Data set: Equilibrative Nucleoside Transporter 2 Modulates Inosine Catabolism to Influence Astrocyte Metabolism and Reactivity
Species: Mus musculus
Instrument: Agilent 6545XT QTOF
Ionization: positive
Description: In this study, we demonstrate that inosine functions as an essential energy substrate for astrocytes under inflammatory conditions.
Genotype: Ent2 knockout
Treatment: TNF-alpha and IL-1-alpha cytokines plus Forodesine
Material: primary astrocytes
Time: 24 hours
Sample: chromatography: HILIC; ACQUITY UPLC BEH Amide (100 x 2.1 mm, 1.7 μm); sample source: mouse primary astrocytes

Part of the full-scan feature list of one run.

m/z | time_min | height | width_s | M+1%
239.106 | 2.59 | 4.1e4 | 3 | 6
75.055 | 2.59 | 7.8e3 | 3 | -
141.066 | 2.59 | 5.9e3 | 3 | 5
261.088 | 2.59 | 3.7e3 | 3 | -
118.087 | 2.64 | 8.7e5 | 10 | 4
111.091 | 2.64 | 4.6e3 | 45 | 9
186.088 | 2.65 | 5.6e3 | 4 | -
144.102 | 2.65 | 2.0e3 | 11 | -
204.116 | 2.66 | 1.8e4 | 3 | 8
170.129 | 2.66 | 3.6e3 | 3 | -
187.090 | 2.67 | 6.2e3 | 3 | 8
156.048 | 2.67 | 4.2e3 | 3 | -
173.074 | 2.67 | 4.1e3 | 3 | -
89.042 | 2.67 | 2.5e3 | 3 | -
114.103 | 2.68 | 2.8e4 | 3 | 4
97.076 | 2.68 | 2.8e3 | 37 | -
224.128 | 2.69 | 4.2e3 | 44 | -
260.070 | 2.69 | 2.1e3 | 4 | -
90.091 | 2.70 | 1.6e4 | 4 | 5
138.091 | 2.70 | 2.7e3 | 46 | -
273.175 | 2.72 | 1.8e4 | 3 | 12
251.037 | 2.74 | 3.3e3 | 6 | -
122.081 | 2.74 | 2.0e3 | 12 | -
136.075 | 2.74 | 3.7e3 | 7 | -
773.075 | 2.74 | 2.4e3 | 4 | 18
165.054 | 2.74 | 2.0e3 | 8 | -
103.086 | 2.74 | 1.7e3 | 7 | -
523.047 | 2.75 | 2.4e3 | 7 | 19
129.102 | 2.76 | 2.0e3 | 6 | -
86.060 | 2.76 | 1.9e3 | 11 | -
182.081 | 2.76 | 1.7e3 | 7 | -
74.096 | 2.77 | 9.7e3 | 2 | -
92.028 | 2.78 | 2.4e4 | 2 | -
130.050 | 2.78 | 4.7e3 | 5 | -
211.069 | 2.78 | 2.3e3 | 5 | -
84.045 | 2.78 | 2.2e3 | 5 | -
200.095 | 2.79 | 1.7e3 | 13 | -
262.165 | 2.80 | 9.5e3 | 7 | 12
99.092 | 2.80 | 4.7e3 | 2 | -
276.138 | 2.80 | 2.3e3 | 5 | 15
115.123 | 2.80 | 2.0e3 | 9 | -
158.166 | 2.81 | 1.3e4 | 9 | 9
72.081 | 2.82 | 8.4e3 | 12 | -
89.108 | 2.82 | 6.0e3 | 9 | -
138.055 | 2.82 | 4.4e3 | 5 | -
215.223 | 2.83 | 1.4e4 | 7 | 11
146.165 | 2.83 | 8.6e3 | 6 | -
129.139 | 2.83 | 7.7e3 | 6 | 8
229.155 | 2.83 | 4.0e3 | 5 | 13
112.112 | 2.83 | 3.2e3 | 7 | 12
203.223 | 2.83 | 2.8e3 | 6 | -
241.154 | 2.83 | 2.6e3 | 3 | 17
204.123 | 2.84 | 6.3e4 | 2 | 6
85.028 | 2.84 | 8.4e3 | 2 | -
170.129 | 2.84 | 5.7e3 | 1 | -
59.061 | 2.84 | 2.6e3 | 2 | -
185.960 | 2.84 | 1.7e3 | 19 | -
104.108 | 2.87 | 7.4e6 | 4 | 5
60.081 | 2.87 | 7.9e3 | 4 | -
88.076 | 2.87 | 4.8e3 | 4 | -
148.114 | 2.90 | 1.5e4 | 8 | -
169.985 | 2.90 | 5.4e3 | 19 | -
147.118 | 2.91 | 3.2e3 | 7 | -
136.075 | 2.93 | 2.0e3 | 4 | -
204.124 | 2.95 | 1.1e5 | 4 | 6
85.028 | 2.95 | 1.3e4 | 5 | 5
145.050 | 2.95 | 1.7e3 | 5 | -
72.081 | 2.97 | 1.3e4 | 22 | -
118.086 | 2.97 | 6.0e3 | 8 | -
147.169 | 2.97 | 2.1e3 | 8 | -
141.066 | 2.98 | 2.1e3 | 5 | -
116.107 | 2.99 | 1.8e3 | 6 | -
239.106 | 3.01 | 2.1e4 | 3 | 7
261.088 | 3.01 | 6.5e3 | 4 | 9
277.062 | 3.01 | 3.2e3 | 4 | -
148.004 | 3.03 | 7.3e3 | 10 | -
773.076 | 3.03 | 6.4e3 | 4 | 14
523.047 | 3.03 | 3.8e3 | 6 | 15
126.022 | 3.04 | 1.5e5 | 4 | 2
376.050 | 3.04 | 1.7e3 | 4 | -
251.037 | 3.05 | 1.2e4 | 4 | 5
108.012 | 3.05 | 4.2e3 | 5 | -
501.065 | 3.05 | 4.1e3 | 4 | 14
626.079 | 3.05 | 2.6e3 | 3 | 15
398.032 | 3.07 | 2.0e3 | 7 | 18
200.176 | 3.08 | 1.1e4 | 6 | 11
157.134 | 3.08 | 7.5e3 | 6 | 12
114.092 | 3.08 | 4.0e3 | 7 | -
186.088 | 3.08 | 2.7e3 | 7 | -
169.985 | 3.09 | 5.0e3 | 4 | -
143.118 | 3.09 | 2.4e3 | 6 | -
137.071 | 3.12 | 8.4e4 | 6 | 6
94.065 | 3.12 | 3.4e3 | 10 | -
98.975 | 3.14 | 5.9e3 | 10 | -
82.998 | 3.14 | 1.7e3 | 11 | -
116.071 | 3.15 | 9.5e4 | 9 | -
227.223 | 3.15 | 1.9e4 | 21 | 11
139.123 | 3.15 | 2.6e3 | 21 | -
138.091 | 3.15 | 2.4e3 | 22 | -
124.025 | 3.15 | 1.6e3 | 10 | -
70.066 | 3.16 | 5.1e3 | 11 | -
158.093 | 3.16 | 2.1e3 | 8 | -
172.145 | 3.17 | 4.1e3 | 7 | 10
155.118 | 3.17 | 3.8e3 | 6 | -
130.050 | 3.18 | 1.0e4 | 5 | 6
84.045 | 3.18 | 3.6e3 | 5 | -
117.074 | 3.18 | 3.6e3 | 9 | -
194.102 | 3.18 | 2.3e3 | 7 | -
211.069 | 3.18 | 2.3e3 | 5 | -
176.092 | 3.19 | 7.5e3 | 7 | 7
86.060 | 3.20 | 1.9e3 | 10 | -
335.106 | 3.20 | 1.8e3 | 4 | 19
158.166 | 3.21 | 2.3e4 | 12 | 9
290.128 | 3.21 | 1.1e4 | 7 | 10
98.097 | 3.21 | 8.3e3 | 21 | -
128.953 | 3.21 | 2.9e3 | 7 | -
99.081 | 3.22 | 2.0e3 | 11 | -
115.124 | 3.23 | 3.8e3 | 22 | -
111.091 | 3.23 | 3.3e3 | 22 | -
58.065 | 3.23 | 2.3e3 | 11 | -
89.108 | 3.23 | 1.1e4 | 21 | 5
81.045 | 3.23 | 2.4e3 | 4 | -
144.927 | 3.23 | 1.9e3 | 8 | -
267.109 | 3.23 | 1.7e3 | 4 | -
257.197 | 3.24 | 1.1e4 | 4 | 12
127.123 | 3.24 | 6.2e3 | 21 | -
214.155 | 3.24 | 1.9e3 | 4 | -
84.081 | 3.25 | 5.3e4 | 13 | 4
215.223 | 3.25 | 5.2e4 | 13 | 7
146.165 | 3.25 | 3.6e4 | 12 | -
129.139 | 3.25 | 3.4e4 | 14 | 6
112.113 | 3.25 | 1.3e4 | 14 | -
141.139 | 3.25 | 6.1e3 | 22 | -
224.128 | 3.25 | 5.4e3 | 20 | 13
203.223 | 3.26 | 1.5e4 | 22 | -
160.901 | 3.26 | 4.3e3 | 3 | -
314.787 | 3.28 | 3.9e3 | 2 | -
370.753 | 3.28 | 3.0e3 | 2 | -
452.699 | 3.28 | 2.0e3 | 2 | -
412.764 | 3.28 | 2.1e3 | 2 | -
176.876 | 3.29 | 1.3e5 | 3 | 1
96.928 | 3.29 | 2.3e3 | 4 | -
526.772 | 3.29 | 1.9e3 | 3 | -
330.818 | 3.29 | 1.8e3 | 2 | -
428.794 | 3.29 | 1.6e3 | 2 | -
510.740 | 3.29 | 1.6e3 | 2 | -
94.930 | 3.30 | 1.9e4 | 3 | -
470.806 | 3.30 | 3.8e3 | 5 | -
608.717 | 3.30 | 1.8e3 | 2 | -
192.907 | 3.30 | 1.7e3 | 5 | -
568.783 | 3.31 | 6.0e3 | 5 | 8
372.829 | 3.31 | 5.2e3 | 5 | 6
290.883 | 3.31 | 3.1e3 | 4 | -
486.837 | 3.31 | 1.7e3 | 6 | -
666.759 | 3.32 | 7.3e3 | 5 | 11
764.736 | 3.33 | 5.3e3 | 6 | 20
862.712 | 3.33 | 3.1e3 | 6 | 31
136.940 | 3.33 | 1.4e5 | 19 | -
138.938 | 3.33 | 1.2e4 | 24 | -
960.689 | 3.33 | 3.1e3 | 8 | 38
1058.666 | 3.34 | 1.7e3 | 7 | 39
1060.662 | 3.35 | 1.9e3 | 9 | 27
332.895 | 3.36 | 1.2e5 | 22 | 3
234.918 | 3.36 | 9.3e4 | 22 | 2
528.848 | 3.37 | 4.9e4 | 22 | 6
430.871 | 3.37 | 9.7e3 | 23 | -
724.801 | 3.37 | 8.8e3 | 18 | 10
432.869 | 3.37 | 2.9e3 | 23 | -
626.825 | 3.38 | 5.2e4 | 21 | 7
630.821 | 3.38 | 2.8e3 | 22 | 14
824.776 | 3.38 | 3.8e3 | 21 | -
1018.730 | 3.38 | 2.2e3 | 21 | -
1020.729 | 3.38 | 1.9e3 | 21 | -
822.778 | 3.39 | 6.3e3 | 21 | -
532.844 | 3.40 | 1.8e3 | 23 | -
922.753 | 3.41 | 3.4e3 | 21 | -
920.754 | 3.42 | 5.0e3 | 21 | -
708.826 | 3.73 | 1.8e3 | 5 | -
806.803 | 3.74 | 1.7e3 | 5 | 17
512.873 | 3.75 | 6.0e3 | 5 | 10
610.850 | 3.75 | 5.8e3 | 5 | 10
316.920 | 3.76 | 1.8e4 | 4 | 5
414.896 | 3.76 | 4.7e3 | 5 | -
692.853 | 3.76 | 1.7e3 | 2 | -
218.943 | 3.77 | 1.2e4 | 2 | -
496.900 | 3.77 | 5.7e3 | 2 | -
480.926 | 3.77 | 4.9e3 | 1 | -
578.902 | 3.77 | 4.6e3 | 2 | -
594.876 | 3.77 | 4.1e3 | 2 | -
398.923 | 3.77 | 2.7e3 | 2 | -
774.855 | 3.77 | 1.7e3 | 1 | -
300.946 | 3.78 | 1.4e4 | 2 | -
464.952 | 3.78 | 6.2e3 | 1 | -
546.954 | 3.78 | 5.2e3 | 2 | -
562.928 | 3.78 | 4.8e3 | 2 | -
382.948 | 3.78 | 2.4e3 | 1 | -
808.936 | 3.78 | 1.8e3 | 1 | -
302.944 | 3.78 | 1.6e3 | 2 | -
710.960 | 3.78 | 2.8e3 | 2 | -
628.958 | 3.78 | 2.6e3 | 2 | -
956.968 | 3.78 | 1.8e3 | 1 | -
1007.023 | 3.82 | 2.5e3 | 3 | 22
515.008 | 3.83 | 1.8e4 | 4 | 9
679.013 | 3.83 | 1.2e4 | 4 | 13
597.010 | 3.83 | 9.9e3 | 4 | 11
761.016 | 3.83 | 8.4e3 | 4 | 14
843.018 | 3.83 | 4.9e3 | 3 | 18
925.021 | 3.83 | 4.3e3 | 3 | 22
940.994 | 3.83 | 2.2e3 | 4 | 27
268.999 | 3.83 | 8.2e4 | 4 | 3
186.995 | 3.83 | 1.9e4 | 3 | 4
433.004 | 3.83 | 1.6e4 | 4 | 9
530.981 | 3.83 | 8.1e3 | 5 | 10
694.987 | 3.83 | 5.0e3 | 5 | 16
612.983 | 3.83 | 4.9e3 | 5 | 12
776.989 | 3.83 | 4.0e3 | 4 | 16
351.001 | 3.83 | 2.8e3 | 4 | -
858.991 | 3.83 | 2.3e3 | 4 | 24
784.976 | 3.83 | 2.0e3 | 2 | -
620.970 | 3.83 | 1.8e3 | 2 | -
702.973 | 3.83 | 1.7e3 | 2 | -
284.973 | 3.84 | 3.2e4 | 2 | 4
104.993 | 3.84 | 2.9e4 | 3 | 2
448.978 | 3.84 | 8.5e3 | 2 | 9
202.970 | 3.84 | 7.4e3 | 3 | -
292.960 | 3.84 | 5.1e3 | 2 | -
120.966 | 3.84 | 3.3e3 | 3 | -
546.954 | 3.84 | 3.0e3 | 3 | 17
366.974 | 3.84 | 3.0e3 | 3 | -
538.968 | 3.84 | 2.3e3 | 2 | -
710.960 | 3.84 | 2.2e3 | 3 | -
628.957 | 3.84 | 2.2e3 | 2 | -
718.947 | 3.84 | 2.2e3 | 2 | -
456.965 | 3.84 | 2.0e3 | 3 | -
128.953 | 3.85 | 1.2e4 | 4 | -
300.946 | 3.85 | 8.7e3 | 3 | 7
308.933 | 3.85 | 6.3e3 | 3 | 6
464.952 | 3.85 | 3.4e3 | 3 | -
554.942 | 3.85 | 2.3e3 | 2 | -
472.939 | 3.85 | 2.0e3 | 3 | -
570.915 | 3.85 | 1.9e3 | 3 | -
562.928 | 3.85 | 1.6e3 | 3 | -
136.940 | 3.86 | 1.6e4 | 4 | -
324.907 | 3.86 | 4.6e3 | 3 | -
218.943 | 3.86 | 4.4e3 | 3 | -
316.920 | 3.86 | 2.9e3 | 3 | -
138.938 | 3.87 | 1.8e3 | 4 | -
144.927 | 3.88 | 1.9e4 | 5 | -
94.930 | 3.88 | 4.0e3 | 6 | -
160.901 | 3.89 | 2.5e4 | 8 | -
162.899 | 3.89 | 2.3e3 | 9 | -
176.875 | 3.91 | 1.2e4 | 12 | -
178.874 | 3.93 | 2.5e3 | 13 | -
146.118 | 4.00 | 3.4e4 | 5 | 5
84.045 | 4.02 | 5.0e4 | 4 | 3
87.045 | 4.02 | 7.5e3 | 6 | 6
130.050 | 4.03 | 1.3e4 | 4 | 5
385.128 | 4.03 | 3.0e3 | 5 | 17
86.060 | 4.04 | 2.0e3 | 4 | -
160.134 | 4.08 | 1.2e4 | 7 | 7
296.067 | 4.12 | 5.6e5 | 7 | 6
280.093 | 4.12 | 1.6e5 | 7 | 5
553.170 | 4.12 | 1.5e5 | 4 | 10
86.096 | 4.12 | 4.3e4 | 7 | 4
537.195 | 4.12 | 3.8e4 | 4 | 10
515.213 | 4.12 | 3.5e4 | 4 | 10
236.993 | 4.12 | 3.3e4 | 7 | 4
221.018 | 4.12 | 2.2e4 | 7 | 4
810.271 | 4.12 | 1.1e4 | 3 | 19
199.036 | 4.12 | 1.9e3 | 6 | -
230.922 | 4.12 | 1.8e3 | 7 | -
214.948 | 4.12 | 1.7e3 | 6 | -
258.112 | 4.13 | 2.6e6 | 6 | 7
104.107 | 4.13 | 2.8e5 | 6 | 3
184.074 | 4.13 | 6.5e4 | 6 | 4
125.000 | 4.13 | 3.5e4 | 6 | 2
284.106 | 4.13 | 1.3e4 | 5 | 8
166.063 | 4.13 | 1.3e4 | 6 | 5
400.040 | 4.13 | 8.7e3 | 7 | 13
523.199 | 4.13 | 4.3e3 | 5 | 14
98.985 | 4.13 | 3.5e3 | 6 | -
794.296 | 4.13 | 3.3e3 | 3 | 25
361.087 | 4.13 | 2.9e3 | 6 | -
322.062 | 4.13 | 2.0e3 | 7 | -
362.084 | 4.14 | 2.1e4 | 5 | 9
283.110 | 4.14 | 2.7e3 | 5 | -
384.065 | 4.14 | 1.8e3 | 7 | -
442.087 | 4.15 | 4.1e3 | 8 | 17
386.120 | 4.15 | 1.9e3 | 7 | 20
404.130 | 4.16 | 5.1e3 | 7 | 15
369.213 | 4.22 | 4.4e3 | 8 | 18
357.213 | 4.25 | 6.0e3 | 10 | -
538.110 | 4.26 | 1.6e4 | 4 | 15
576.065 | 4.27 | 3.8e3 | 4 | 19
139.123 | 4.41 | 2.6e3 | 76 | -
129.139 | 4.42 | 2.0e4 | 59 | 8
127.123 | 4.42 | 5.6e3 | 72 | 10
112.113 | 4.43 | 9.3e3 | 58 | 10
98.097 | 4.45 | 8.5e3 | 66 | 7
258.181 | 4.47 | 2.6e3 | 7 | 17
423.101 | 4.48 | 2.1e5 | 3 | 11
461.056 | 4.48 | 3.2e4 | 3 | 11
445.082 | 4.48 | 9.8e3 | 3 | 13
260.069 | 4.48 | 5.2e3 | 3 | 12
348.068 | 4.48 | 1.7e3 | 3 | -
459.040 | 4.49 | 5.3e3 | 3 | 14
443.066 | 4.49 | 1.9e3 | 3 | 20
421.085 | 4.50 | 3.8e4 | 3 | 11
85.028 | 4.52 | 3.9e3 | 4 | -
261.928 | 4.52 | 2.5e3 | 4 | -
84.045 | 4.53 | 2.3e5 | 3 | 3
102.056 | 4.53 | 2.8e4 | 4 | 4
130.050 | 4.53 | 1.4e4 | 4 | 6
148.060 | 4.53 | 6.5e3 | 4 | 7
56.050 | 4.53 | 4.3e3 | 4 | -
223.973 | 4.53 | 2.1e3 | 4 | -
245.954 | 4.54 | 2.8e3 | 5 | -
84.081 | 4.56 | 4.5e4 | 58 | -
231.938 | 4.63 | 2.5e3 | 4 | -
156.077 | 4.67 | 6.5e3 | 5 | 7
227.114 | 4.68 | 6.9e3 | 5 | 11
110.071 | 4.68 | 4.8e3 | 7 | -
98.060 | 4.70 | 5.0e3 | 4 | 7
116.071 | 4.70 | 1.8e3 | 3 | -
144.065 | 4.71 | 2.5e3 | 3 | -
85.085 | 4.73 | 2.0e3 | 59 | -
176.875 | 4.74 | 4.3e3 | 26 | -
261.145 | 4.77 | 2.3e3 | 3 | -
216.226 | 4.77 | 2.1e3 | 58 | -
141.138 | 4.78 | 5.4e3 | 59 | -
308.091 | 4.84 | 1.7e3 | 3 | -
160.901 | 4.93 | 4.2e3 | 25 | -
203.223 | 5.01 | 3.7e3 | 59 | -
348.071 | 5.02 | 2.5e4 | 3 | 8
146.165 | 5.02 | 1.1e4 | 34 | -
136.062 | 5.02 | 8.0e3 | 3 | 6
227.223 | 5.07 | 1.3e4 | 74 | -
215.223 | 5.08 | 2.5e4 | 56 | -
158.166 | 5.08 | 8.9e3 | 51 | -
608.088 | 5.11 | 3.9e3 | 3 | 20
646.044 | 5.11 | 2.6e3 | 3 | 16
204.086 | 5.11 | 2.3e3 | 4 | -
664.116 | 5.12 | 1.8e4 | 3 | 15
258.110 | 5.12 | 2.6e3 | 3 | -
129.139 | 5.16 | 1.8e4 | 7 | 6
89.108 | 5.16 | 6.1e3 | 71 | -
115.123 | 5.16 | 2.2e3 | 72 | -
215.223 | 5.17 | 2.5e4 | 7 | 8
112.112 | 5.17 | 8.0e3 | 7 | -
203.223 | 5.18 | 3.6e3 | 7 | 11
146.165 | 5.19 | 1.1e4 | 7 | -
72.081 | 5.19 | 7.7e3 | 16 | 12
160.901 | 5.19 | 3.1e3 | 6 | -
176.875 | 5.20 | 2.5e3 | 5 | -
489.115 | 5.25 | 1.6e4 | 3 | 10
170.057 | 5.26 | 2.5e3 | 4 | -
212.044 | 5.27 | 9.6e4 | 2 | 3
423.078 | 5.27 | 6.4e3 | 2 | 7
90.055 | 5.27 | 6.1e3 | 3 | -
114.066 | 5.27 | 6.0e3 | 3 | -
249.999 | 5.27 | 4.5e3 | 3 | -
132.076 | 5.27 | 4.0e3 | 3 | -
123.980 | 5.27 | 3.9e3 | 3 | -
216.015 | 5.27 | 3.9e3 | 3 | -
122.996 | 5.27 | 3.4e3 | 3 | -
258.110 | 5.27 | 3.2e3 | 3 | -
231.988 | 5.27 | 3.1e3 | 3 | -
195.017 | 5.27 | 2.3e3 | 3 | -
290.020 | 5.27 | 2.2e3 | 2 | -
152.022 | 5.27 | 2.2e3 | 4 | -
445.060 | 5.27 | 1.9e3 | 2 | -
461.034 | 5.27 | 1.7e3 | 2 | -
136.048 | 5.27 | 1.9e3 | 3 | -
526.127 | 5.28 | 1.2e4 | 3 | 16
399.145 | 5.29 | 2.1e4 | 3 | 12
250.093 | 5.29 | 2.5e3 | 3 | -
129.139 | 5.31 | 1.5e4 | 7 | 7
146.165 | 5.31 | 9.5e3 | 6 | 7
112.112 | 5.31 | 6.5e3 | 7 | -
203.223 | 5.31 | 2.8e3 | 6 | -
160.901 | 5.31 | 1.9e3 | 3 | -
387.010 | 5.35 | 5.1e3 | 4 | 9
408.991 | 5.35 | 1.8e3 | 4 | -
137.046 | 5.36 | 3.8e4 | 3 | 4
371.036 | 5.36 | 2.8e3 | 4 | 14
349.054 | 5.36 | 1.9e3 | 3 | -
203.150 | 5.39 | 4.9e3 | 4 | 10
98.985 | 5.45 | 1.8e3 | 4 | -
428.037 | 5.48 | 4.8e4 | 2 | 6
136.062 | 5.49 | 3.5e3 | 4 | -
465.991 | 5.49 | 1.7e3 | 4 | -
112.051 | 5.53 | 3.9e3 | 4 | -
142.027 | 5.56 | 4.1e3 | 3 | -
164.008 | 5.56 | 1.6e3 | 5 | -
340.080 | 5.61 | 3.9e3 | 3 | 11
728.168 | 5.69 | 1.6e4 | 2 | 18
263.053 | 5.71 | 6.8e3 | 8 | -
286.087 | 5.71 | 6.5e3 | 8 | 12
184.074 | 5.73 | 3.4e6 | 7 | 5
86.097 | 5.73 | 2.8e5 | 6 | 4
